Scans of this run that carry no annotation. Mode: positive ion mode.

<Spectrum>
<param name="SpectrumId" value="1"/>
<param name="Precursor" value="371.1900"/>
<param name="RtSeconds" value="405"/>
<mz>287.099 326.163 354.158</mz>
<RelativeIntensity>3 100 14</RelativeIntensity>
</Spectrum>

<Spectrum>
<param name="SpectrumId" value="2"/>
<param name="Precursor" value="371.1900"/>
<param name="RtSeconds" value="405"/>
<mz>326.166 326.773 353.220 354.148 354.799</mz>
<RelativeIntensity>100 6 11 64 4</RelativeIntensity>
</Spectrum>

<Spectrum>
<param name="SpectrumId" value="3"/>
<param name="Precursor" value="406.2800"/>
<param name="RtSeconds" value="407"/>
<mz>99.033 123.091 157.064 206.077 276.217 304.194 306.317 318.291 322.304 327.341 343.152 346.318 348.359 360.219 361.232 370.307 371.229 374.335 378.372 387.309 388.300 389.227</mz>
<RelativeIntensity>6 7 3 6 5 100 6 4 4 3 15 4 4 55 47 8 4 4 52 9 46 29</RelativeIntensity>
</Spectrum>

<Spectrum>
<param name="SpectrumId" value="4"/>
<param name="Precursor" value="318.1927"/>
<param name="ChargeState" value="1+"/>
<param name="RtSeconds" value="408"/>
<mz>85.075 95.118 97.136 99.010 111.098 113.028 123.055 125.144 127.091 153.015 169.188 171.068 226.207 234.261 237.151 255.114 259.220 283.166 290.254 299.218 300.214 301.135</mz>
<RelativeIntensity>8 11 13 17 11 32 11 7 9 12 21 100 10 7 52 18 7 7 8 10 49 58</RelativeIntensity>
</Spectrum>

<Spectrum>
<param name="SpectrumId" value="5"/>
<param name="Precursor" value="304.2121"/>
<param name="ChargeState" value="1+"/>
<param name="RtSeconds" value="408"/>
<mz>123.157 127.072 139.091 141.146 157.160 160.064 164.116 211.098 219.189 230.200 233.174 237.164 244.248 246.214 248.176 258.261 259.221 269.118 272.240 276.261 286.238 287.148</mz>
<RelativeIntensity>22 10 11 15 11 10 9 50 20 7 10 56 8 10 7 6 8 43 13 8 100 76</RelativeIntensity>
</Spectrum>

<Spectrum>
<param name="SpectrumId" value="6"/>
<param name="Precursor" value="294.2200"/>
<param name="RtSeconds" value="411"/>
<mz>123.066 124.139 162.187 178.170 180.209 192.179 193.120 206.228 210.234 218.234 235.180 236.239 238.229 240.272 248.314 252.292 258.298 262.212 264.181 266.275 276.295 277.233</mz>
<RelativeIntensity>4 4 5 4 4 9 6 4 15 6 5 6 4 10 6 5 22 6 5 4 100 16</RelativeIntensity>
</Spectrum>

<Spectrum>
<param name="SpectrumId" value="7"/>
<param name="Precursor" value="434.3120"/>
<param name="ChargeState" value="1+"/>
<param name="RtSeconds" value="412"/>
<mz>99.025 122.962 124.953 157.082 332.228 333.176 371.250 374.259 376.324 388.451 389.261 399.315 402.323 406.393 416.279 417.232</mz>
<RelativeIntensity>4 5 3 4 12 100 12 3 8 4 49 4 5 10 25 15</RelativeIntensity>
</Spectrum>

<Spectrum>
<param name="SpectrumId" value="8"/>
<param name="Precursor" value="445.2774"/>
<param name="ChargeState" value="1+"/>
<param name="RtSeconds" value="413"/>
<mz>197.114 239.149 253.202 255.162 295.305 296.323 313.193 329.279 357.341 364.337 371.266 376.345 377.412 382.284 385.281 387.270 400.309 413.345 415.337 427.287 428.305 429.149</mz>
<RelativeIntensity>20 29 26 51 67 53 17 58 26 18 25 21 26 33 48 37 47 60 23 100 27 98</RelativeIntensity>
</Spectrum>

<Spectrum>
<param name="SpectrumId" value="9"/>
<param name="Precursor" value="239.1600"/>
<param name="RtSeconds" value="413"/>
<mz>99.073 115.078 123.066 126.093 137.026 139.159 140.124 161.159 163.089 165.055 166.175 167.084 181.099 182.233 183.120 193.115 197.145 203.147 207.094 220.125 221.120 222.072</mz>
<RelativeIntensity>3 4 7 9 5 6 30 4 7 5 4 4 9 8 3 7 4 15 5 21 100 7</RelativeIntensity>
</Spectrum>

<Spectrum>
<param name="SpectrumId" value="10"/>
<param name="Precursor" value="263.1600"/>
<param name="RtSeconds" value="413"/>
<mz>113.060 121.028 123.080 135.080 141.055 149.060 175.112 177.091 179.107 189.091 189.127 201.127 203.107 217.122 217.159 227.143 235.133 245.117 245.154 263.164</mz>
<RelativeIntensity>5 5 3 3 4 100 7 4 3 25 8 17 6 11 4 4 11 8 8 67</RelativeIntensity>
</Spectrum>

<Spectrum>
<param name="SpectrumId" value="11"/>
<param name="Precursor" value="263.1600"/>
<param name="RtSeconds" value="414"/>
<mz>113.139 123.062 127.069 132.118 141.079 149.025 175.144 177.045 187.105 189.073 201.103 203.095 205.154 207.042 217.130 219.145 221.140 225.221 227.241 231.123 235.150 245.168</mz>
<RelativeIntensity>8 6 4 7 8 69 4 10 6 36 22 13 10 5 27 4 10 4 10 6 54 100</RelativeIntensity>
</Spectrum>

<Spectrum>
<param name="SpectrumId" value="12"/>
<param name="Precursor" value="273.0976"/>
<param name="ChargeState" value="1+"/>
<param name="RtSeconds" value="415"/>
<mz>203.053 213.095 213.941 215.218 227.120 245.228 255.188 256.194</mz>
<RelativeIntensity>10 100 5 7 4 5 29 4</RelativeIntensity>
</Spectrum>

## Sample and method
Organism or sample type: Homo sapiens
MS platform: LTQ Orbitrap Velos
Preparation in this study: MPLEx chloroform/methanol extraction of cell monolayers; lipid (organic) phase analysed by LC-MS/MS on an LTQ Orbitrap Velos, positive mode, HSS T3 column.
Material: primary human airway epithelial cells
Treatment: mock infection
Time: 36 h
Method: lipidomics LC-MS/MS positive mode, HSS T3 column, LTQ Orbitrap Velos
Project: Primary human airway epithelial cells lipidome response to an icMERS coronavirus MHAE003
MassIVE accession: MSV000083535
